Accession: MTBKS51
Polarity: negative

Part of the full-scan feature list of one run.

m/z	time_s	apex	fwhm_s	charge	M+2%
232.888	56	2.8e2	3	-	-
606.070	56	2.0e2	5	-	-
267.073	56	1.0e2	3	-	-
575.010	56	3.6e2	3	-	-
917.122	56	3.2e2	3	1	-
1297.188	56	1.6e2	2	-	-
194.932	56	1.0e2	3	-	-
920.108	56	8.8e1	3	-	-
945.121	56	8.3e1	3	-	-
764.133	57	2.0e3	2	-	-
781.192	57	1.3e3	2	-	-
404.100	57	1.1e3	2	-	-
601.128	57	8.1e2	3	1	-
377.081	57	7.2e2	3	-	-
683.221	57	5.6e2	2	-	-
566.154	57	4.8e2	2	-	-
819.142	57	4.5e2	3	1	-
900.065	57	2.7e2	2	-	-
1162.259	57	2.6e2	2	-	-
943.248	57	2.2e2	2	-	-
179.054	57	2.1e2	3	-	-
242.079	57	1.8e2	2	-	-
1004.208	57	1.7e2	2	-	-
1242.189	57	1.2e2	2	-	-
1259.237	57	1.1e2	3	-	-
166.975	57	8.0e1	3	-	-
835.120	57	5.6e1	2	-	-
817.045	57	4.8e1	3	-	-
424.021	57	1.4e3	3	-	-
423.029	57	1.3e3	3	-	-
883.006	57	3.5e2	2	-	-
376.035	57	3.2e2	2	-	-
209.064	57	3.1e2	3	-	-
175.023	57	2.7e2	3	-	-
342.112	57	2.5e2	3	1	-
337.076	57	2.4e2	3	-	-
358.025	57	1.4e2	3	-	-
643.170	57	1.4e2	3	-	-
927.199	57	1.4e2	2	-	-
189.004	57	1.1e2	2	-	-
